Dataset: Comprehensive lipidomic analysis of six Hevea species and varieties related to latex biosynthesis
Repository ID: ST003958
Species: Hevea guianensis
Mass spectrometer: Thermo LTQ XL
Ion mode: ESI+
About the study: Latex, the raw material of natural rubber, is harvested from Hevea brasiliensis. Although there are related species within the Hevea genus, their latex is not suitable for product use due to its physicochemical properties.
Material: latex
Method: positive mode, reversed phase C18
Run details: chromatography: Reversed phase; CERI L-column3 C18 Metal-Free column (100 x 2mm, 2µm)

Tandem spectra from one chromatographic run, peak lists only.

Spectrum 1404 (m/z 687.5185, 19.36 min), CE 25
110.9737 9
145.0684 9
243.0506 10
291.2314 46
305.2474 67
318.0115 7
365.2699 13
379.2784 12
447.2316 8
636.5857 9
687.5153 100

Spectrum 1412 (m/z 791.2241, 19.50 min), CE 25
121.0277 81
135.1669 14
184.8216 14
213.0532 65
227.9533 14
267.1393 13
298.7400 19
677.4552 13
751.2170 14
789.2043 31
791.2250 100

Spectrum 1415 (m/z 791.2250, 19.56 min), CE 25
121.0276 73
137.0558 16
213.0531 33
267.8773 18
359.2484 17
359.7343 22
523.3734 18
639.9029 13
789.2070 30
791.2211 100

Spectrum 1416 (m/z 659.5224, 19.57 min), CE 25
104.0444 11
155.0746 10
173.8766 11
260.1113 15
283.1479 14
283.9375 13
305.2484 55
327.3057 12
337.2644 17
379.2770 22
395.9945 14
515.5221 12
525.3444 14
659.5210 100

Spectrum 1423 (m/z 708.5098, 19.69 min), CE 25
495.2648 24
551.3276 40
607.3898 54
663.4523 100
708.5100 22

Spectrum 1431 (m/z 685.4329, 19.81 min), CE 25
495.2488 1
685.4342 100

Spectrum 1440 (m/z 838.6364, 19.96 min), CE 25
176.1689 3
199.0782 3
212.9154 3
246.9256 3
272.3227 3
323.2027 3
508.1594 3
542.6260 3
565.8792 3
593.3643 2
644.7595 3
801.0807 4
838.6332 100

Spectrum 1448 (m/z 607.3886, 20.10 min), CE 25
129.0805 10
159.8222 8
183.0887 10
226.7648 9
244.9890 9
256.8702 9
317.8047 8
430.6914 9
439.2001 34
495.2638 100
496.9816 9
551.3251 70
605.5513 32
607.3895 79

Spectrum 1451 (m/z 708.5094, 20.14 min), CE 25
122.0932 2
169.2165 2
247.8422 3
319.9049 2
439.1900 2
492.4961 2
495.2642 25
509.1448 2
538.7924 2
551.3275 37
607.3890 54
621.8129 2
663.4517 100
708.5087 18

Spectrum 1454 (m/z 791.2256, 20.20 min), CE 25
121.0277 100
213.0537 30
230.8249 14
358.3936 16
602.0375 13
685.8948 13
697.1881 21
789.2012 19
791.2232 99

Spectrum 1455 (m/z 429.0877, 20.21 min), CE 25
167.0550 20
317.9619 14
359.0273 87
419.0882 15
421.3241 12
429.0883 100

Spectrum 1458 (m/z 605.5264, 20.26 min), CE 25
125.8682 7
145.0655 7
148.1940 6
198.0460 6
388.7945 7
413.3498 6
423.8213 7
545.8576 7
547.2705 7
605.5270 100

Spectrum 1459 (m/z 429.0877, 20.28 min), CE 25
102.9482 15
199.1880 23
243.9689 15
244.7526 14
304.3780 16
319.6891 16
359.0249 65
389.0727 15
419.0869 24
429.0883 100

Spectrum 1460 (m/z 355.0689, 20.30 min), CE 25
103.8534 13
106.8921 14
132.0836 13
145.0102 14
161.1435 16
188.0629 16
285.0107 31
355.0689 100

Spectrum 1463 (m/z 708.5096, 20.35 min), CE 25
495.2655 4
551.3273 17
607.3890 36
663.4512 100
706.4690 5
708.5117 2

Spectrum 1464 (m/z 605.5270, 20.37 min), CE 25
122.1445 8
184.9058 6
207.8132 8
235.2152 8
316.0263 8
388.6659 8
450.5130 7
605.5279 100

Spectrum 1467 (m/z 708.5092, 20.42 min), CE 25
102.0486 2
172.0582 2
229.1161 2
259.1805 2
290.9534 2
495.2641 6
533.7581 2
551.3284 15
607.3895 36
642.3965 2
663.4515 100
706.4698 5
708.5120 4

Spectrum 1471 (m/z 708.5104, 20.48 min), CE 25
101.9389 3
160.9325 4
244.2638 3
298.7992 3
298.8194 3
495.2616 8
541.6277 4
551.3281 19
607.3904 37
663.4513 100

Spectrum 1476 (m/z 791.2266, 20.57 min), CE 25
121.0277 92
202.8470 13
213.0540 40
357.9926 13
359.0546 12
369.1227 12
584.6394 14
694.4346 12
789.2127 32
791.2234 100

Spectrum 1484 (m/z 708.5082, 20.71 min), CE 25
102.0137 15
149.8635 14
216.9224 18
319.0763 15
450.3611 13
522.0908 17
607.3854 42
663.4529 100

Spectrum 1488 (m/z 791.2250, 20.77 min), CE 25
118.0968 11
121.0277 100
165.9353 15
199.1575 15
213.0534 45
214.0744 13
257.1914 13
309.9897 14
396.2936 13
605.9403 19
635.4125 14
789.2036 17
791.2257 97

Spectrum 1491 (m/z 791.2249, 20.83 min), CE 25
107.9499 11
121.0276 96
213.0542 38
323.8240 12
413.1336 12
422.9503 11
426.4516 11
474.9413 13
545.4189 10
660.4549 12
697.1747 16
770.4299 11
789.2177 19
791.2241 100

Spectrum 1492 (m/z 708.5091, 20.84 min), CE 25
114.1153 21
177.2283 24
242.8071 27
357.1627 23
486.8895 29
551.3412 27
607.3871 69
663.4509 100

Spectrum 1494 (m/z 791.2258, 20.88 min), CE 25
121.0278 98
125.8458 13
133.8296 13
182.1186 19
185.8956 13
195.0437 16
213.0542 56
330.9270 13
362.9538 18
428.1812 13
553.1628 13
597.4227 14
789.2124 25
791.2253 100

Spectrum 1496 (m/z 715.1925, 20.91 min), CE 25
113.1250 15
121.0277 100
127.0169 13
183.0312 16
197.8739 17
293.2302 15
304.1512 14
448.1892 13
507.9800 13
608.9677 15
697.1871 86

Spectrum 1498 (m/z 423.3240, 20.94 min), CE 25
139.9846 11
153.0267 10
217.1219 23
250.9750 10
318.7869 9
423.3242 100

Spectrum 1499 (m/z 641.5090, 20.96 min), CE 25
107.0732 11
122.8641 12
165.8606 12
182.1924 11
188.1324 11
204.0598 11
415.3743 12
467.8879 12
575.5654 13
588.3157 12
641.5122 100

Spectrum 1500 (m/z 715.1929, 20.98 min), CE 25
121.0278 100
164.0148 12
224.0162 12
258.8809 12
266.9693 10
270.2581 11
493.7274 13
644.3254 13
657.0378 14
697.1827 79
713.2194 13

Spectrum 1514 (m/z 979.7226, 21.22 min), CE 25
201.9655 37
207.7613 51
291.2296 100
307.2231 76
414.1068 51
432.4337 53
488.0464 45
671.4939 57
970.2671 58

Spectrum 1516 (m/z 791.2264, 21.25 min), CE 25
118.1002 12
121.0278 100
133.8936 9
208.7645 9
213.0536 56
235.8558 12
247.0455 11
338.2751 10
408.3772 11
598.3873 11
697.1802 17
789.2031 34
791.2234 86

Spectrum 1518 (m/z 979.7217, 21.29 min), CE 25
143.0605 21
151.1607 23
289.2146 70
291.2311 100
307.2279 66
347.2557 34
418.4759 22
579.5334 22
653.4614 29
671.4884 40
699.7495 22
774.1146 24
846.3499 26
961.6976 26

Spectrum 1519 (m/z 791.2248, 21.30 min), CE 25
121.0276 98
132.1634 12
132.9463 11
153.0005 13
213.0539 56
296.2707 12
310.2100 12
405.2868 11
587.6908 14
591.1575 12
592.8262 11
645.7443 12
789.2080 29
791.2238 100

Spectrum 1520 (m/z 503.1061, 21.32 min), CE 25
115.1334 25
121.0279 25
167.0555 34
200.8985 19
251.1962 22
283.0846 18
285.2586 22
299.0614 100

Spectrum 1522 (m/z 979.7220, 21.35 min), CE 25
134.0459 36
231.1700 40
258.0730 40
268.8354 43
285.7956 44
289.2175 38
291.2319 100
347.2538 38
570.9697 38
583.3151 49
621.0660 36
671.4802 98
688.4338 39
878.7322 38

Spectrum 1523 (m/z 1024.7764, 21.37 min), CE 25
245.0769 77
250.1654 77
288.7728 100
376.4289 82
445.6935 86
488.8977 89
548.5323 81
600.8855 96
827.6223 84

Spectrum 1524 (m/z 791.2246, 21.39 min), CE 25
116.1524 10
120.9476 11
121.0277 95
176.8912 10
213.0540 49
248.8120 11
333.6504 11
392.4323 10
395.1000 12
432.4140 9
468.2177 11
676.0442 12
789.2127 34
791.2230 100

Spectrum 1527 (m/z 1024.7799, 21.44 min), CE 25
100.9025 78
116.0166 83
172.8245 100
185.0557 75
277.7945 79
369.8076 69
457.4715 80
697.6307 76
701.3104 84
874.8519 78
963.5601 86
1008.6477 78

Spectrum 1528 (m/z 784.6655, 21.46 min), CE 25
108.1458 64
156.1307 60
167.2173 52
226.1463 61
241.2328 56
280.9731 66
373.8823 60
408.4151 60
458.7272 59
503.8914 52
782.8550 100

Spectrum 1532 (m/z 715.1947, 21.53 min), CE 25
119.9303 13
121.0279 96
214.8590 12
225.8546 13
241.9022 14
428.0681 11
482.7305 14
697.1818 100

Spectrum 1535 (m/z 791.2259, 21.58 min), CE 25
121.0277 97
124.0249 14
213.0542 39
219.0547 10
316.2876 12
369.0799 11
387.9260 11
401.1676 11
581.3102 12
596.3303 11
701.2722 11
745.1224 10
789.2050 24
791.2257 100

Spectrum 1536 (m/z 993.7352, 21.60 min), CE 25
131.0827 59
131.0853 60
150.8432 70
305.2454 100
344.0305 83
428.1754 75
857.2068 71

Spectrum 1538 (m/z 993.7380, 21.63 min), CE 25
150.9995 85
153.0308 82
309.3643 76
393.4229 91
465.9283 82
467.9033 73
512.8098 92
828.6486 100
884.7455 96

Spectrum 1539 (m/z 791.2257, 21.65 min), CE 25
121.0276 81
148.9322 11
180.8353 11
213.0540 49
338.8231 11
417.1581 10
447.4556 10
503.8342 11
517.4948 10
671.1931 12
697.1681 13
766.5992 11
789.2056 29
791.2233 100

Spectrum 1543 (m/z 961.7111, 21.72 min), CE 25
105.9398 13
148.0989 13
289.2145 57
291.2312 81
313.9890 13
377.7030 13
389.4755 14
624.2628 13
653.4729 21
655.4886 14
659.2370 14
816.0810 13
879.8548 13
961.7130 100

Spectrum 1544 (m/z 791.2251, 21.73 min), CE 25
121.0277 87
191.0397 9
213.0538 45
239.0348 10
280.1935 9
355.9609 10
412.0421 9
468.8178 10
585.0939 11
697.1797 21
721.4371 11
778.9897 10
789.2133 25
791.2233 100

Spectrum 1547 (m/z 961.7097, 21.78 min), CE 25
126.0479 16
155.8382 14
192.1179 13
206.2395 15
252.0584 14
289.2141 76
291.2306 95
403.1991 14
518.2750 14
584.3833 14
666.0590 14
700.2747 14
742.0187 16
961.7071 100

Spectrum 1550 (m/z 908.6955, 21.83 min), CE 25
114.0523 23
124.8626 27
183.9891 21
213.2185 22
271.3056 22
308.7131 25
333.0728 45
397.3802 99
489.8271 23
494.3081 76
538.6469 22
606.6279 23
892.3784 23
908.6967 100

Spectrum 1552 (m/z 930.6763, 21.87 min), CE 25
158.9206 2
216.2575 2
230.7446 2
237.2746 2
423.9778 2
431.4623 2
742.3828 2
852.7080 2
865.3151 2
930.6747 100

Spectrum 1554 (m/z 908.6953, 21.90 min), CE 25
138.9642 17
329.3890 15
351.2354 17
381.1995 18
397.3796 100
402.8756 17
483.1602 17
484.3028 17
494.3083 67
542.8600 18
703.4296 20
715.5735 19
906.2087 19
908.6997 87

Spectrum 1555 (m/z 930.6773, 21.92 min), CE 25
124.1504 2
149.9364 2
278.8198 2
311.3329 2
520.1707 3
662.9834 2
686.9744 2
783.8434 2
793.1248 3
911.2560 3
930.6747 100

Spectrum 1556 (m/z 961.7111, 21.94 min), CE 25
125.0813 11
154.0987 11
230.8953 13
289.2146 40
291.2301 72
339.7666 11
382.8599 13
466.7524 13
653.4824 23
663.2165 12
724.3686 14
785.1432 13
880.9019 12
961.7069 100

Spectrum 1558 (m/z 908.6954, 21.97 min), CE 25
143.8705 29
196.0675 26
223.8866 27
272.1584 33
371.7183 29
397.3799 100
442.1716 26
464.8393 28
494.3044 55
544.7794 33
577.3231 31
737.1957 35
799.5650 27
822.1845 32

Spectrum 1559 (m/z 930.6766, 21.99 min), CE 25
238.8656 4
261.3197 4
341.9417 4
465.4302 4
494.0238 4
537.1552 4
574.1768 4
638.3634 4
861.0244 4
930.6757 100

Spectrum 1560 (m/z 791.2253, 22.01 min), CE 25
116.0256 10
121.0276 95
152.9059 12
168.1306 11
189.8914 11
197.0611 13
213.0545 58
216.8316 13
325.9485 11
454.3694 10
460.3413 11
697.1728 18
789.2191 44
791.2256 100

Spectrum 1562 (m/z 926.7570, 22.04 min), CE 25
113.9124 73
156.1124 71
208.9832 67
234.1440 69
246.7978 73
278.1865 67
303.2083 82
317.1274 74
330.8303 67
505.5132 64
731.5243 71
739.3936 70
830.7594 70
909.2366 100

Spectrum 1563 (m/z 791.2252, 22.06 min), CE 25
121.0278 86
158.8273 9
213.0538 52
237.1997 10
249.8147 10
297.0225 10
385.9272 11
789.2218 26
791.2238 100

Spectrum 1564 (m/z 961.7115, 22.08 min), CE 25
100.8817 17
229.7563 16
289.2148 51
291.2309 74
381.9778 18
413.7024 18
518.1081 19
595.3252 21
734.2874 17
815.9809 19
816.0804 19
833.6968 17
854.3847 19
961.7086 100

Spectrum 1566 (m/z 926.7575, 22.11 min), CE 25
108.1320 59
179.9085 63
197.0791 100
392.4460 78
446.9149 74

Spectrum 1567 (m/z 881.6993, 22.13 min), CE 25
130.8304 13
197.0796 79
205.1734 12
285.9218 17
439.6732 15
472.8001 15
651.1803 20
881.6953 100

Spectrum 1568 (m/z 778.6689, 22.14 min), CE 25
162.1512 83
168.1827 81
226.2018 86
234.7901 87
254.2017 86
370.6936 90
607.5820 85
763.9462 100

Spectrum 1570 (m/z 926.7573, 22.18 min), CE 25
144.9854 83
180.1949 70
286.7457 79
333.0820 76
346.3149 80
467.3216 100
558.4279 77
738.3296 79

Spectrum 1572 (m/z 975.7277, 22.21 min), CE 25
126.1671 7
134.8788 8
174.0534 8
289.2174 18
291.2303 26
303.2282 15
305.2461 19
340.3915 8
364.9168 9
417.0892 8
653.4933 9
669.5377 8
783.5690 9
975.7251 100

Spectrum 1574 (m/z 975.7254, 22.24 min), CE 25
202.8099 7
203.1083 7
289.2173 15
291.2294 25
303.2301 13
305.2464 22
409.8777 7
514.6680 8
530.7247 7
534.7540 7
667.4979 13
802.2277 7
925.5179 8
975.7245 100

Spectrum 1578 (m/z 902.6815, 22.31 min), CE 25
162.1637 1
219.1572 1
251.0963 1
265.8021 2
357.8128 1
433.1291 2
450.6797 1
595.5889 1
902.6798 100

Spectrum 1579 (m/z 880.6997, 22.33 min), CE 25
110.0036 78
149.0032 81
160.8591 80
289.3618 73
291.8689 89
380.7277 83
422.7599 100
515.4508 83
630.7684 83
773.1122 91

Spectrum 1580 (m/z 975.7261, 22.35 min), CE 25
147.9543 6
177.0661 6
213.0535 9
289.2133 15
289.3197 6
291.2307 29
303.2295 10
305.2464 15
500.5489 7
674.7594 7
714.0896 6
783.3073 8
842.9854 6
975.7242 100

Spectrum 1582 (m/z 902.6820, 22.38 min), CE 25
292.1859 2
317.1707 1
318.8106 1
339.0756 1
422.0946 1
472.4799 2
686.5916 2
795.2983 2
824.2690 2
902.6796 100

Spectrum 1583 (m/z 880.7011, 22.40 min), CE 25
162.8211 91
181.8666 88
192.9897 81
232.8323 80
341.0463 83
467.2868 100
502.4012 84
589.0740 91
631.4617 86

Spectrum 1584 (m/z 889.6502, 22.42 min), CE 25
261.0311 1
326.8672 1
557.4971 1
602.4314 1
746.8645 1
769.9650 1
795.5264 1
889.6489 100

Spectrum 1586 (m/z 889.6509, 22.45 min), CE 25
113.0650 1
120.9617 1
131.1711 1
171.0929 1
331.0501 1
363.1411 1
422.9328 1
519.2233 1
889.6492 100

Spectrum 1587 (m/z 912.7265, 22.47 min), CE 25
110.9054 31
180.7816 34
185.7791 28
237.2021 33
258.1656 31
360.2394 26
392.9470 28
397.3790 100
453.2817 48
477.3389 31
492.7748 29
615.7230 28
671.6597 27
777.5779 32

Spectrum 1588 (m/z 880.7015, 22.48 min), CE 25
474.4401 38
619.9229 43
688.6776 47
691.3292 45
878.6985 100

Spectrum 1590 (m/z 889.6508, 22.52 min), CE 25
157.1257 2
216.8184 2
236.9568 2
452.9846 2
493.2745 2
776.6618 2
785.2487 2
789.8365 2
878.5020 2
889.6492 100

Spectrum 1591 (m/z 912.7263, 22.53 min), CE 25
106.1119 44
107.0982 36
153.1281 41
203.2475 49
227.1461 41
228.2511 45
285.7433 43
355.3953 39
397.3789 100
445.4514 40
667.4429 43

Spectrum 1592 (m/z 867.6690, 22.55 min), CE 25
116.1171 25
123.9368 22
212.9437 22
279.7216 24
395.0422 25
397.3832 100
453.2809 33
574.7783 24
762.0836 26
849.6414 36
853.3604 27

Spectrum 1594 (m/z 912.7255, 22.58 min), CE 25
275.2082 45
276.9362 45
321.8690 45
352.2957 53
397.3786 100
406.7628 51
473.4910 40
482.5157 46
550.2520 49
601.2967 43
659.1558 48
717.9293 40
869.1010 43

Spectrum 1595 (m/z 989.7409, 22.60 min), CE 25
100.1318 9
107.8633 9
190.9335 11
237.9860 9
303.2320 22
305.2460 38
326.7787 10
378.7571 11
383.8687 11
453.9367 10
576.1290 10
702.8279 12
989.7405 100

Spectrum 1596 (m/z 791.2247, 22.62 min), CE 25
121.0276 93
200.1897 10
213.0531 54
232.2909 11
667.8196 9
681.1409 9
789.2101 26
789.6175 33
791.2234 100

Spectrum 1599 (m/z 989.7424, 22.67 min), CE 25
142.0876 10
257.1239 9
303.2289 16
305.2467 34
398.9380 9
689.1553 12
833.4604 12
919.8397 12
989.7446 100

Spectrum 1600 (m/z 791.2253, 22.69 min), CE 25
121.0276 100
213.0536 54
234.1460 11
249.2143 10
311.1706 10
328.2483 10
340.7270 11
368.2372 11
520.0914 10
764.6046 13
789.2075 25
789.6245 18
791.2224 91

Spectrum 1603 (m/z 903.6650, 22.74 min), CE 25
237.2235 3
454.3157 4
483.5386 3
570.5906 3
622.4321 3
685.3843 3
746.3463 3
810.0326 3
903.6664 100

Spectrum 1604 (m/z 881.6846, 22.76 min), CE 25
125.1597 12
135.1173 15
161.1303 13
168.0651 13
212.0939 13
305.2445 18
315.8665 11
394.2808 14
397.3814 100
467.2968 78
530.1215 13
583.0484 13
649.0756 14
881.6882 26

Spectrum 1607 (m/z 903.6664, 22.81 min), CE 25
123.0814 5
432.0324 5
445.1476 5
661.0933 5
675.7850 5
729.2363 5
800.3136 6
900.9021 5
903.6666 100

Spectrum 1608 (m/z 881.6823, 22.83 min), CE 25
136.0479 19
150.8211 17
151.9553 17
193.9247 19
305.2457 20
397.3820 85
467.2991 100
474.5445 18
508.7087 20
562.0336 19
739.0200 27
828.5546 21
879.7055 46
881.6862 44

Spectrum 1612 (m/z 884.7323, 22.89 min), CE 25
121.0274 100
131.0048 32
141.0980 30
193.2393 31
213.0541 84
224.8156 27
331.3690 25
338.9340 25
374.4202 27
475.8428 26
590.6291 28
606.0496 31
661.2249 26
698.7369 25

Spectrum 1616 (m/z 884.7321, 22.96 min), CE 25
121.0276 100
127.9675 19
168.0636 22
200.1557 17
213.0529 67
300.8190 19
354.2620 17
397.3802 50
419.7742 21
427.3292 17
468.3337 28
681.9652 18
842.3879 18
880.8594 19

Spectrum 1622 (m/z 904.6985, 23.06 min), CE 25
110.8870 1
111.9540 2
131.1067 1
244.2968 2
282.3204 2
312.8440 2
313.3915 2
316.9903 1
333.1769 2
345.2376 2
805.1603 2
815.8168 2
863.7251 2
904.6965 100

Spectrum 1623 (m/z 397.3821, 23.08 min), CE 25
108.9978 6
135.1171 7
147.1158 6
174.0608 6
184.9255 7
197.9030 6
397.3816 100

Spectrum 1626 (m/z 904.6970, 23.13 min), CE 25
126.0459 2
216.8621 1
291.9608 1
429.4478 1
431.7401 2
454.1412 1
487.1540 1
741.0364 1
787.2401 1
904.6956 100

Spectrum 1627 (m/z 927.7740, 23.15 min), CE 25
138.0014 39
333.0776 100
374.6739 54
412.8002 37
432.1797 49
808.8318 36
909.2346 64

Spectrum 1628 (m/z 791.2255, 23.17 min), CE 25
121.0277 93
192.1191 12
213.0533 43
260.2742 9
356.3739 9
589.8320 9
611.7468 10
758.7548 9
789.2052 34
789.6142 19
791.2233 100
